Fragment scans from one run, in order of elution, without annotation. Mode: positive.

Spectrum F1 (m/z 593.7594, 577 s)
99.086   0.33, 117.096   0.91, 175.136   0.69, 313.204   0.42, 331.215   0.48, 347.207   0.33, 388.243   0.32, 389.255   1.00, 405.246   0.45, 417.265   0.32, 447.295   0.96, 463.286   0.38, 505.334   0.85, 521.331   0.41, 563.377   0.52, 579.370   0.41, 590.394   0.31, 591.386   0.41

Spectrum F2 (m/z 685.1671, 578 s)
99.085   0.10, 115.080   0.09, 117.096   0.29, 133.091   0.11, 175.137   0.17, 233.178   0.09, 389.254   0.20, 393.213   0.11, 447.295   0.21, 505.337   0.20, 563.378   0.18, 621.420   0.14, 659.109   0.09, 659.444   0.13, 679.461   0.14, 682.781   0.82, 683.115   1.00, 683.448   0.63

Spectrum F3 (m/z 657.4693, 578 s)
99.085   0.44, 115.080   0.34, 117.096   1.00, 133.091   0.51, 157.126   0.37, 175.137   0.74, 233.177   0.35, 313.201   0.33, 363.201   0.34, 389.253   0.74, 447.295   0.89, 505.337   0.71, 563.377   0.55, 595.369   0.37, 621.418   0.59, 653.410   0.41, 654.098   0.53, 654.425   0.35

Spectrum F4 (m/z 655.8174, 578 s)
89.065   0.32, 99.085   0.30, 115.080   0.32, 117.095   0.90, 133.090   0.35, 175.137   0.80, 233.178   0.32, 389.254   0.68, 421.243   0.31, 447.295   0.89, 483.309   0.31, 505.337   0.73, 563.376   0.55, 595.367   0.31, 621.421   0.50, 653.427   1.00, 653.765   0.92, 654.100   0.78

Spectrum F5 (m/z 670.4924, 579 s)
99.086   0.11, 117.096   0.38, 133.090   0.11, 157.127   0.11, 175.137   0.28, 233.179   0.13, 349.186   0.17, 389.250   0.25, 407.225   0.11, 447.292   0.38, 505.332   0.25, 563.375   0.27, 581.355   0.11, 621.418   0.22, 639.395   0.17, 668.106   0.87, 668.441   1.00, 668.774   0.63

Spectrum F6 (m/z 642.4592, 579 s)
87.049   0.34, 115.080   0.35, 117.095   0.75, 133.091   0.39, 157.126   0.44, 175.137   0.75, 233.179   0.34, 389.253   0.53, 447.293   0.70, 490.313   0.29, 505.336   0.58, 563.377   0.48, 609.387   0.29, 621.418   0.45, 639.169   0.57, 639.418   1.00, 639.759   0.39, 640.414   0.34

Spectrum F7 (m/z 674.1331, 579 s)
99.086   0.28, 117.095   0.79, 133.090   0.31, 175.136   0.51, 233.178   0.30, 313.203   0.28, 331.209   0.31, 349.187   0.47, 389.248   0.81, 407.229   0.28, 418.257   0.29, 447.289   1.00, 476.298   0.36, 505.332   0.82, 563.374   0.81, 621.419   0.59, 622.422   0.27, 639.394   0.30

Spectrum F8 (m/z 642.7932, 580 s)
87.050   0.39, 115.080   0.43, 117.096   1.00, 133.090   0.44, 157.126   0.53, 175.137   0.58, 233.177   0.38, 377.219   0.36, 389.252   0.69, 403.253   0.34, 435.259   0.38, 447.297   1.00, 461.293   0.38, 505.338   0.75, 563.379   0.65, 609.385   0.39, 621.421   0.59, 639.424   0.50

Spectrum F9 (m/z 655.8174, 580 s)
99.085   0.18, 115.080   0.18, 117.096   0.50, 133.090   0.18, 175.137   0.41, 233.178   0.18, 331.212   0.17, 363.203   0.20, 389.253   0.45, 421.244   0.22, 447.295   0.53, 505.336   0.48, 563.378   0.37, 595.367   0.23, 621.419   0.32, 653.427   0.99, 653.765   1.00, 654.100   0.68

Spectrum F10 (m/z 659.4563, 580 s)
117.095   0.70, 133.090   0.39, 157.126   0.33, 175.136   0.59, 233.178   0.37, 313.202   0.44, 363.201   0.40, 389.254   1.00, 396.245   0.41, 447.294   0.99, 454.286   0.46, 483.307   0.54, 505.335   0.82, 537.328   0.34, 563.379   0.71, 595.367   0.32, 621.418   0.65, 653.411   0.48

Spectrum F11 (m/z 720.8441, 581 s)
87.049   0.30, 99.085   0.47, 115.080   0.36, 117.095   1.00, 133.091   0.51, 157.127   0.51, 175.136   0.74, 177.116   0.45, 233.177   0.45, 447.291   0.26, 477.304   0.24, 535.344   0.26, 651.432   0.25, 695.458   0.26, 717.471   0.39, 717.810   0.49, 718.142   0.32, 718.479   0.28

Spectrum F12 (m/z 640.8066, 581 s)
117.095   1.00, 133.090   0.47, 175.136   0.67, 233.178   0.46, 389.254   0.76, 432.271   0.37, 435.257   0.38, 447.298   0.98, 505.336   0.86, 563.378   0.65, 609.382   0.42, 621.421   0.58, 637.432   0.41, 637.681   0.53, 637.933   0.44, 638.753   0.82, 639.091   0.77, 639.167   0.37

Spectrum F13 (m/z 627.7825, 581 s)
99.085   0.44, 117.096   1.00, 133.090   0.37, 157.125   0.34, 175.137   0.68, 313.201   0.30, 389.252   0.58, 391.233   0.37, 409.269   0.28, 447.295   0.84, 468.299   0.29, 505.335   0.62, 563.378   0.43, 565.355   0.30, 621.418   0.42, 623.397   0.30, 624.411   0.29, 624.747   0.34

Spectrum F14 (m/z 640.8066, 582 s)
117.096   0.71, 175.137   0.47, 233.177   0.33, 313.201   0.29, 377.215   0.32, 389.253   0.79, 432.271   0.33, 447.294   0.82, 490.314   0.31, 505.335   0.66, 519.337   0.31, 551.341   0.31, 563.378   0.59, 609.383   0.45, 621.422   0.53, 637.682   0.42, 638.753   1.00, 639.088   0.97

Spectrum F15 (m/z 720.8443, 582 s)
87.050   0.29, 99.085   0.31, 115.080   0.35, 117.095   1.00, 133.090   0.50, 157.127   0.36, 175.137   0.68, 177.116   0.23, 233.178   0.36, 447.291   0.32, 505.334   0.28, 563.374   0.26, 621.410   0.24, 651.426   0.25, 679.456   0.25, 717.136   0.29, 717.474   0.72, 717.805   0.43

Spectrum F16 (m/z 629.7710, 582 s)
117.096   0.93, 175.136   0.68, 233.177   0.43, 313.201   0.46, 389.254   0.97, 391.230   0.43, 410.258   0.37, 447.295   1.00, 449.275   0.34, 468.299   0.38, 497.325   0.37, 505.336   0.76, 507.315   0.34, 563.376   0.69, 621.416   0.50, 623.400   0.47, 626.676   0.37, 628.160   0.47

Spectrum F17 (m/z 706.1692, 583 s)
87.049   0.49, 89.064   0.28, 99.085   0.54, 115.080   0.55, 117.095   1.00, 133.091   0.78, 157.126   0.49, 175.136   0.85, 177.116   0.35, 233.178   0.40, 377.218   0.30, 477.301   0.36, 651.429   0.35, 681.441   0.35, 695.455   0.31, 702.799   0.71, 703.135   0.80, 703.469   0.39

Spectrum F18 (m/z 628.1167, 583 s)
117.095   0.98, 157.126   0.36, 175.136   0.72, 233.179   0.39, 331.211   0.31, 333.192   0.32, 389.252   0.95, 391.231   0.42, 410.259   0.38, 439.278   0.31, 447.295   1.00, 449.273   0.35, 505.335   0.74, 507.317   0.32, 563.375   0.73, 565.357   0.44, 621.418   0.51, 623.398   0.43

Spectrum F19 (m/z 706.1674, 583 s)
87.049   0.25, 99.085   0.36, 115.080   0.31, 117.095   1.00, 133.090   0.68, 157.127   0.41, 175.137   0.68, 177.116   0.27, 233.177   0.40, 389.248   0.24, 419.263   0.26, 447.292   0.29, 505.331   0.33, 563.376   0.27, 651.428   0.26, 702.796   0.55, 703.135   0.47, 703.470   0.29

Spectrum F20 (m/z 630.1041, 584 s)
117.095   0.60, 175.136   0.47, 233.177   0.33, 313.201   0.36, 381.238   0.35, 389.252   0.76, 391.233   0.37, 410.258   0.39, 439.280   0.38, 447.295   1.00, 468.302   0.39, 497.321   0.30, 505.336   0.62, 526.344   0.35, 563.375   0.58, 565.354   0.34, 621.418   0.50, 623.401   0.39

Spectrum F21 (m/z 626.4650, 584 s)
115.079   0.29, 117.095   0.67, 175.136   0.57, 389.253   0.70, 391.233   0.37, 410.258   0.37, 439.279   0.30, 447.294   1.00, 449.275   0.32, 468.302   0.33, 505.337   0.69, 563.376   0.63, 565.355   0.31, 621.417   0.56, 623.399   0.46, 624.078   0.87, 624.411   0.90, 624.745   0.52

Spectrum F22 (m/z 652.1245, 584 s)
99.084   0.38, 103.043   0.45, 115.079   0.36, 117.096   1.00, 157.126   0.46, 175.136   0.89, 371.239   0.33, 389.251   0.80, 447.293   0.88, 505.334   0.76, 563.373   0.50, 621.415   0.46, 629.423   0.67, 629.758   0.91, 630.096   0.48, 648.690   0.42, 648.935   0.37, 649.422   0.35

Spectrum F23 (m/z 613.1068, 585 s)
87.049   0.33, 99.085   0.32, 117.096   0.67, 157.126   0.42, 175.136   0.54, 233.177   0.37, 331.210   0.37, 371.244   0.29, 388.245   0.30, 389.251   0.88, 405.247   0.39, 447.294   1.00, 463.290   0.38, 475.308   0.29, 505.336   0.88, 521.333   0.37, 563.378   0.63, 579.372   0.40

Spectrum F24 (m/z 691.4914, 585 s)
87.050   0.29, 89.064   0.29, 99.085   0.41, 115.079   0.40, 117.095   1.00, 133.090   0.49, 157.126   0.41, 175.137   0.81, 233.178   0.35, 389.252   0.32, 447.293   0.44, 505.332   0.35, 563.378   0.27, 679.461   0.29, 681.444   0.27, 688.124   0.38, 688.458   0.59, 688.796   0.39

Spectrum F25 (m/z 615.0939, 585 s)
117.096   0.66, 175.136   0.50, 233.179   0.34, 313.202   0.32, 331.211   0.30, 371.242   0.29, 388.244   0.35, 389.251   0.93, 405.248   0.48, 417.268   0.46, 446.286   0.41, 447.293   1.00, 463.289   0.30, 475.309   0.39, 504.328   0.30, 505.336   0.85, 563.378   0.69, 579.374   0.40

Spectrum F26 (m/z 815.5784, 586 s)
117.096   0.70, 157.108   0.39, 157.126   0.36, 175.137   0.61, 186.128   0.52, 215.149   0.28, 233.178   0.32, 331.213   0.31, 389.253   0.73, 447.294   1.00, 505.335   0.90, 563.377   0.92, 621.419   0.78, 679.461   0.74, 737.503   0.57, 795.546   0.40, 813.229   0.38, 813.563   0.37

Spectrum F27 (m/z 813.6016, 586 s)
99.085   0.32, 115.079   0.36, 117.095   0.96, 157.108   0.40, 157.126   0.50, 175.136   0.83, 186.128   0.54, 233.178   0.54, 331.212   0.29, 389.252   0.69, 447.295   1.00, 505.335   0.99, 563.378   0.82, 621.420   0.94, 679.462   0.77, 737.502   0.63, 738.508   0.31, 795.545   0.49

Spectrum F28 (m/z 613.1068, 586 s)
115.080   0.35, 117.096   0.73, 133.090   0.31, 175.136   0.50, 233.179   0.34, 313.201   0.36, 389.253   0.90, 405.247   0.46, 417.269   0.32, 446.290   0.40, 447.295   1.00, 448.300   0.30, 463.290   0.42, 504.329   0.33, 505.336   0.93, 521.330   0.45, 563.378   0.62, 579.371   0.40

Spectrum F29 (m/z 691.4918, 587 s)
99.085   0.25, 115.080   0.32, 117.095   1.00, 133.090   0.44, 157.126   0.41, 175.136   0.78, 177.115   0.25, 233.178   0.34, 389.252   0.49, 447.292   0.64, 505.332   0.53, 563.376   0.60, 621.417   0.42, 639.392   0.26, 679.460   0.41, 687.791   0.36, 688.122   0.63, 688.457   0.54

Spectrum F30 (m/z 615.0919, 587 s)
117.095   0.56, 133.089   0.24, 175.137   0.56, 313.201   0.25, 331.211   0.26, 347.206   0.29, 388.247   0.32, 389.252   0.70, 405.248   0.41, 417.268   0.34, 446.285   0.43, 447.295   1.00, 463.289   0.40, 475.310   0.35, 505.337   0.83, 521.330   0.29, 563.377   0.52, 579.372   0.33

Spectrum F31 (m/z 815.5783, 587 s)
117.095   0.73, 157.107   0.42, 175.137   0.66, 186.128   0.53, 233.178   0.38, 389.253   0.78, 447.295   0.99, 505.336   1.00, 563.377   0.92, 621.420   0.90, 622.425   0.30, 679.461   0.79, 680.464   0.29, 737.503   0.56, 795.547   0.45, 812.892   0.40, 813.231   0.49, 813.564   0.42

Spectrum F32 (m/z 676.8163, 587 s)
87.049   0.32, 99.085   0.42, 115.080   0.36, 117.096   1.00, 133.090   0.36, 157.126   0.48, 175.136   0.78, 233.178   0.47, 389.254   0.34, 447.294   0.43, 505.336   0.42, 563.379   0.39, 621.418   0.38, 673.448   0.57, 673.782   0.63, 673.951   0.38, 674.206   0.75, 674.457   0.54

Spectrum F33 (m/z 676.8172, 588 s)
87.049   0.26, 99.085   0.38, 115.080   0.38, 117.095   1.00, 133.090   0.35, 157.128   0.36, 175.137   0.57, 233.178   0.35, 389.252   0.39, 447.294   0.56, 505.336   0.43, 563.377   0.34, 621.416   0.35, 673.445   0.38, 673.782   0.28, 673.954   0.32, 674.206   0.45, 674.457   0.53

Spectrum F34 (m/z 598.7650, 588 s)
117.095   0.77, 175.137   0.50, 313.200   0.44, 331.212   0.42, 361.223   0.44, 371.244   0.28, 389.254   0.81, 390.254   0.27, 419.264   0.53, 424.275   0.45, 447.293   1.00, 477.304   0.53, 482.315   0.32, 505.337   0.88, 535.345   0.44, 563.378   0.74, 593.387   0.41, 595.397   0.30

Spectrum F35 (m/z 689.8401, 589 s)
117.095   0.46, 133.092   0.16, 157.126   0.15, 175.137   0.31, 233.178   0.18, 349.187   0.18, 389.248   0.30, 407.229   0.13, 447.290   0.45, 476.298   0.16, 505.331   0.32, 563.373   0.35, 581.353   0.13, 621.416   0.27, 679.459   0.24, 687.451   0.79, 687.786   1.00, 688.121   0.64

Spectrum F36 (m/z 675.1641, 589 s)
99.085   0.37, 115.080   0.34, 117.095   0.87, 133.090   0.41, 157.126   0.36, 175.137   0.69, 177.115   0.30, 233.177   0.37, 389.254   0.60, 447.294   0.69, 454.286   0.32, 505.336   0.49, 563.379   0.45, 621.419   0.47, 653.410   0.33, 672.777   0.93, 673.114   1.00, 673.446   0.80

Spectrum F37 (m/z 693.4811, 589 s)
117.095   0.75, 133.091   0.29, 157.125   0.36, 175.137   0.50, 233.178   0.28, 313.199   0.29, 349.186   0.42, 389.249   0.62, 409.270   0.27, 418.256   0.31, 447.291   1.00, 476.298   0.38, 505.331   0.77, 534.339   0.27, 563.373   0.83, 621.418   0.70, 639.394   0.31, 679.456   0.51

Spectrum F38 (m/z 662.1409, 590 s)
87.049   0.36, 89.065   0.29, 99.085   0.34, 115.080   0.34, 117.096   1.00, 133.090   0.32, 157.125   0.37, 175.136   0.71, 233.180   0.36, 377.217   0.32, 389.253   0.49, 405.248   0.29, 447.295   0.64, 505.335   0.59, 563.377   0.44, 621.421   0.40, 658.775   0.38, 659.111   0.51

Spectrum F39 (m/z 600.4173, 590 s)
117.095   0.59, 175.136   0.40, 313.203   0.28, 331.209   0.29, 361.221   0.47, 366.237   0.32, 389.254   0.72, 395.253   0.41, 419.264   0.50, 424.277   0.43, 447.296   1.00, 453.297   0.40, 477.304   0.48, 482.321   0.28, 505.338   0.59, 535.341   0.32, 563.377   0.60, 593.389   0.51

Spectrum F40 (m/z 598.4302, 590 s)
117.096   0.78, 157.125   0.38, 175.135   0.52, 233.176   0.34, 331.212   0.34, 361.223   0.43, 389.251   0.70, 419.263   0.76, 424.276   0.42, 447.296   0.95, 448.298   0.37, 453.297   0.32, 477.308   0.52, 482.319   0.36, 505.337   1.00, 535.347   0.42, 563.379   0.68, 593.388   0.60

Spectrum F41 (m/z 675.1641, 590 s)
99.085   0.19, 115.080   0.18, 117.095   0.49, 133.090   0.21, 175.137   0.37, 233.178   0.24, 389.254   0.38, 421.244   0.18, 425.266   0.19, 447.295   0.48, 505.337   0.45, 563.375   0.32, 595.367   0.20, 621.421   0.36, 653.411   0.23, 672.777   0.87, 673.112   1.00, 673.444   0.67

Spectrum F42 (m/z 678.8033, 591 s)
117.096   0.86, 133.090   0.37, 157.127   0.37, 175.137   0.50, 331.211   0.35, 363.202   0.38, 380.248   0.35, 389.253   0.87, 425.263   0.40, 447.295   1.00, 454.287   0.38, 483.306   0.39, 505.337   0.72, 512.327   0.39, 541.352   0.35, 563.377   0.78, 621.421   0.70, 653.411   0.44

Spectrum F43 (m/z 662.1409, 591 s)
99.085   0.37, 115.079   0.39, 117.096   1.00, 133.090   0.42, 157.126   0.44, 175.137   0.57, 233.178   0.43, 377.216   0.38, 389.253   0.71, 435.258   0.40, 447.294   0.90, 505.338   0.78, 551.343   0.38, 563.378   0.63, 609.384   0.39, 621.419   0.56, 658.769   0.35, 659.107   0.40

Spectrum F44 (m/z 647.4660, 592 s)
99.085   0.46, 115.079   0.46, 117.095   0.82, 157.126   0.42, 175.137   0.80, 233.178   0.45, 389.255   0.74, 405.246   0.44, 419.265   0.50, 433.282   0.45, 447.295   1.00, 505.337   0.80, 563.380   0.66, 593.392   0.43, 621.418   0.61, 623.400   0.46, 644.097   0.65, 644.432   0.64

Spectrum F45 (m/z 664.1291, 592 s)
117.095   1.00, 133.090   0.34, 157.126   0.38, 175.137   0.61, 233.178   0.37, 377.218   0.45, 389.252   0.96, 403.252   0.48, 432.274   0.55, 433.279   0.35, 447.296   1.00, 461.294   0.48, 490.314   0.42, 505.336   0.76, 519.336   0.35, 563.380   0.63, 609.382   0.39, 621.419   0.63

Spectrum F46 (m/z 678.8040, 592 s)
117.095   0.75, 133.090   0.34, 157.127   0.38, 175.137   0.62, 233.177   0.41, 331.210   0.40, 363.202   0.44, 389.253   0.88, 425.264   0.45, 438.290   0.37, 447.296   1.00, 454.284   0.40, 483.309   0.46, 505.336   0.82, 512.327   0.43, 563.378   0.54, 621.420   0.73, 653.410   0.48

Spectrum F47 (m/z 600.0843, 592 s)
117.095   1.00, 157.126   0.38, 175.138   0.39, 233.176   0.33, 313.202   0.35, 331.212   0.35, 361.223   0.48, 371.241   0.33, 380.249   0.32, 389.254   0.63, 395.253   0.32, 419.262   0.74, 447.293   0.80, 477.296   0.36, 505.337   0.64, 535.346   0.31, 563.377   0.51, 593.388   0.37

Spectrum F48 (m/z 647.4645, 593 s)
99.085   0.37, 115.080   0.30, 117.096   1.00, 157.127   0.34, 175.137   0.68, 233.178   0.35, 389.254   0.74, 391.231   0.39, 439.279   0.36, 447.294   0.85, 449.273   0.31, 468.300   0.31, 505.336   0.74, 507.314   0.35, 563.378   0.62, 565.358   0.37, 621.421   0.58, 623.400   0.49

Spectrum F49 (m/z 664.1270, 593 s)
117.096   0.81, 133.090   0.38, 175.137   0.48, 233.179   0.32, 313.200   0.33, 377.217   0.33, 380.249   0.37, 389.252   0.85, 403.253   0.44, 409.271   0.40, 432.274   0.47, 447.294   1.00, 461.294   0.43, 490.312   0.41, 505.337   0.67, 563.376   0.68, 609.383   0.36, 621.418   0.58

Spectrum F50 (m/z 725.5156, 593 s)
87.050   0.38, 99.085   0.37, 115.079   0.32, 117.095   1.00, 133.090   0.48, 157.127   0.45, 175.137   0.75, 177.116   0.26, 233.179   0.34, 447.290   0.24, 579.372   0.24, 623.398   0.24, 651.431   0.24, 709.468   0.24, 721.814   0.29, 722.145   0.69, 722.480   0.58, 722.814   0.36

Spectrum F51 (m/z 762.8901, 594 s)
117.095   1.00, 175.137   0.82, 233.178   0.45, 380.247   0.45, 389.252   0.57, 409.270   0.63, 438.290   0.85, 447.295   0.81, 467.311   0.69, 496.333   0.72, 496.835   0.44, 505.337   0.70, 525.352   0.60, 554.374   0.46, 563.377   0.66, 621.420   0.65, 679.462   0.61, 737.501   0.65

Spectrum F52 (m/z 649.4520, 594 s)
117.095   0.86, 175.137   0.58, 233.179   0.40, 381.240   0.36, 389.255   0.78, 391.233   0.37, 409.271   0.38, 410.260   0.44, 439.280   0.39, 447.295   1.00, 449.274   0.44, 467.310   0.34, 468.302   0.41, 497.322   0.38, 505.335   0.77, 563.378   0.72, 621.420   0.70, 623.401   0.37

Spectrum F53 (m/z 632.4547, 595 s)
87.049   0.34, 115.081   0.35, 117.095   0.89, 157.126   0.42, 175.136   0.52, 233.178   0.35, 389.252   0.60, 405.246   0.45, 417.268   0.43, 433.278   0.38, 447.294   1.00, 463.288   0.46, 505.336   0.62, 521.329   0.39, 563.378   0.56, 579.374   0.41, 621.422   0.55, 629.754   0.40

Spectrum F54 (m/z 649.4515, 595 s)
117.095   0.63, 175.137   0.43, 313.201   0.32, 381.238   0.35, 389.253   0.72, 391.231   0.39, 409.270   0.31, 410.258   0.38, 439.279   0.43, 447.295   1.00, 449.274   0.35, 468.301   0.43, 497.324   0.34, 505.335   0.64, 563.378   0.57, 565.358   0.29, 621.418   0.48, 623.399   0.37

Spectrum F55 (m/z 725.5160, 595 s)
99.085   0.34, 115.080   0.29, 117.095   1.00, 133.090   0.46, 157.125   0.34, 175.136   0.72, 233.177   0.38, 389.251   0.33, 393.211   0.25, 447.289   0.40, 505.332   0.42, 563.375   0.38, 621.417   0.27, 721.809   0.58, 722.146   0.72, 722.478   0.60, 722.814   0.36, 723.482   0.26

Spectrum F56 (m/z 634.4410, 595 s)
117.095   0.67, 133.090   0.33, 175.136   0.49, 313.200   0.36, 389.254   0.83, 405.248   0.37, 417.265   0.34, 446.286   0.43, 447.294   1.00, 463.287   0.43, 475.308   0.34, 505.336   0.75, 521.331   0.32, 563.377   0.62, 579.373   0.38, 621.418   0.61, 631.408   0.34, 631.664   0.45

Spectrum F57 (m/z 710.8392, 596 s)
99.085   0.59, 115.079   0.51, 117.096   0.97, 133.090   0.65, 157.126   0.47, 175.137   0.79, 177.116   0.36, 233.178   0.48, 405.250   0.32, 419.262   0.36, 447.293   0.45, 505.333   0.35, 593.386   0.36, 623.398   0.35, 651.429   0.40, 707.470   1.00, 707.805   0.73, 708.137   0.50

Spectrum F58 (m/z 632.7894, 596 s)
99.085   0.34, 117.096   0.80, 175.136   0.65, 233.177   0.36, 313.200   0.33, 331.212   0.35, 347.205   0.34, 389.254   0.98, 405.247   0.59, 446.287   0.44, 447.294   1.00, 463.292   0.44, 475.308   0.34, 505.336   0.86, 521.331   0.38, 563.376   0.66, 579.373   0.42, 621.418   0.70

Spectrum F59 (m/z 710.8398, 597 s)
99.085   0.52, 115.080   0.42, 117.096   1.00, 133.090   0.55, 157.125   0.51, 175.136   0.90, 233.179   0.37, 389.250   0.39, 391.234   0.32, 419.263   0.37, 447.288   0.57, 505.333   0.55, 563.373   0.41, 621.417   0.35, 707.130   0.40, 707.472   0.91, 707.800   0.58, 708.140   0.45

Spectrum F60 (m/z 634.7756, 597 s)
117.095   0.61, 175.137   0.38, 313.202   0.37, 389.253   0.83, 405.249   0.40, 409.269   0.37, 417.266   0.40, 438.292   0.34, 446.288   0.55, 447.294   1.00, 463.289   0.36, 475.310   0.43, 504.329   0.41, 505.335   0.86, 521.331   0.35, 563.377   0.71, 579.372   0.35, 621.420   0.59

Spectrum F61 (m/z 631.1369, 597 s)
117.095   0.73, 175.136   0.57, 313.200   0.30, 331.211   0.33, 388.246   0.29, 389.252   0.69, 405.246   0.40, 417.269   0.40, 446.286   0.35, 447.295   1.00, 448.293   0.29, 463.288   0.41, 475.306   0.39, 505.335   0.72, 521.332   0.34, 563.379   0.61, 579.373   0.35, 621.421   0.63

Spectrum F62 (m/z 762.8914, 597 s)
117.095   0.83, 175.137   0.83, 380.247   0.48, 389.253   0.62, 409.267   0.76, 438.289   0.78, 438.793   0.49, 447.294   0.88, 467.311   1.00, 496.332   0.81, 496.835   0.47, 505.335   0.72, 525.353   0.70, 554.372   0.47, 563.378   0.68, 621.419   0.77, 679.461   0.83, 737.505   0.76

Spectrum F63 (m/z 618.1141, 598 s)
115.080   0.31, 117.096   0.64, 157.127   0.26, 175.136   0.46, 313.202   0.35, 361.223   0.37, 389.253   0.78, 395.253   0.33, 419.263   0.52, 424.275   0.38, 447.295   1.00, 453.297   0.33, 477.307   0.53, 482.316   0.31, 505.337   0.72, 535.344   0.47, 563.379   0.71, 593.390   0.43

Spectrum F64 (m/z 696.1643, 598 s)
87.050   0.43, 99.086   0.43, 115.080   0.37, 117.095   1.00, 133.090   0.40, 157.126   0.55, 175.137   0.86, 233.178   0.53, 389.255   0.44, 419.264   0.38, 447.293   0.55, 505.336   0.62, 563.376   0.40, 621.419   0.39, 679.459   0.37, 692.794   0.76, 693.131   0.76, 693.462   0.54

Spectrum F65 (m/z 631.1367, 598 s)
117.096   0.71, 175.137   0.41, 313.203   0.38, 331.212   0.29, 347.205   0.29, 389.254   0.75, 405.251   0.45, 417.267   0.37, 446.289   0.42, 447.294   1.00, 463.290   0.35, 475.308   0.35, 505.336   0.83, 521.331   0.38, 563.378   0.60, 579.372   0.32, 621.420   0.50, 629.424   0.32

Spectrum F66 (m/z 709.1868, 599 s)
99.085   0.21, 115.080   0.25, 117.095   0.57, 133.090   0.22, 157.127   0.20, 175.136   0.43, 233.178   0.27, 389.247   0.36, 418.258   0.19, 447.293   0.46, 505.331   0.49, 563.372   0.37, 621.418   0.35, 679.462   0.37, 697.433   0.20, 706.801   0.84, 707.135   1.00, 707.470   0.73

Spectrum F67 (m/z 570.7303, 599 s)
117.095   0.72, 175.136   0.30, 313.203   0.22, 331.212   0.28, 351.230   0.21, 380.248   0.26, 389.253   0.80, 390.257   0.26, 409.270   0.30, 429.286   0.19, 438.287   0.29, 447.295   1.00, 448.296   0.34, 467.312   0.34, 496.330   0.31, 505.338   0.63, 506.338   0.26, 563.379   0.55

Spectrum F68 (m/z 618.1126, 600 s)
115.080   0.26, 117.095   0.68, 175.137   0.50, 233.178   0.30, 313.201   0.35, 361.221   0.36, 366.233   0.30, 389.254   0.77, 419.264   0.65, 424.278   0.40, 447.293   1.00, 453.298   0.42, 477.306   0.47, 482.319   0.34, 505.336   0.70, 535.347   0.41, 563.376   0.56, 593.388   0.55

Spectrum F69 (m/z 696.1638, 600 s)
115.080   0.31, 117.095   1.00, 133.090   0.42, 157.127   0.48, 175.137   0.88, 233.179   0.39, 389.253   0.50, 447.294   0.55, 483.308   0.29, 505.337   0.57, 563.378   0.50, 595.368   0.33, 621.421   0.48, 653.410   0.29, 679.459   0.52, 692.460   0.37, 692.797   0.66, 693.132   0.57

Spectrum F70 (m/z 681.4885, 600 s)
99.085   0.36, 115.080   0.52, 117.095   1.00, 133.090   0.46, 157.126   0.41, 175.137   0.88, 233.178   0.40, 389.250   0.35, 447.295   0.58, 505.334   0.51, 563.374   0.44, 621.416   0.37, 651.429   0.37, 678.120   0.52, 678.452   0.75, 678.788   0.36, 679.195   0.50, 679.453   0.75

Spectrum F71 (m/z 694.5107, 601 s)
99.085   0.24, 115.080   0.23, 117.095   0.63, 157.126   0.23, 175.137   0.46, 233.178   0.22, 389.255   0.34, 396.245   0.22, 447.294   0.50, 483.307   0.27, 505.338   0.38, 563.378   0.38, 621.420   0.32, 653.410   0.21, 679.459   0.38, 692.125   0.86, 692.459   1.00, 692.795   0.70

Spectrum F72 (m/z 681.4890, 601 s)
87.049   0.34, 99.086   0.41, 115.080   0.46, 117.095   1.00, 133.089   0.38, 157.125   0.48, 175.137   0.75, 233.178   0.39, 389.253   0.59, 447.294   0.72, 505.337   0.60, 563.376   0.59, 609.383   0.37, 621.418   0.49, 667.429   0.31, 678.117   0.47, 678.454   0.50, 679.457   0.80

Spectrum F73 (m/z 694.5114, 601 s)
115.080   0.23, 117.096   0.46, 157.126   0.23, 175.137   0.45, 233.178   0.23, 389.252   0.37, 425.264   0.21, 447.293   0.43, 454.285   0.25, 483.306   0.21, 505.334   0.39, 563.378   0.35, 621.419   0.29, 653.410   0.25, 679.460   0.32, 692.125   0.96, 692.459   1.00, 692.794   0.76

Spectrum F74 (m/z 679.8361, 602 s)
117.095   0.76, 133.090   0.32, 157.127   0.42, 175.136   0.69, 233.178   0.43, 389.252   0.47, 403.250   0.34, 432.274   0.35, 435.259   0.33, 447.295   0.67, 461.294   0.38, 505.335   0.59, 563.377   0.50, 621.418   0.43, 667.428   0.35, 677.448   0.94, 677.783   1.00, 678.118   0.74

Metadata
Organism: Mus musculus
MS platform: impact
Infection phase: post
Time: day 24 post-infection
Latitude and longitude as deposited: 32.84 N, 117.26 W
Method: LC-MS C18 positive ESI, maXis Impact
Extract: 50% methanol
Material: feces
Health: healthy
Treatment: uninfected control
Keywords: Chagas, fecal, Trypanosoma cruzi
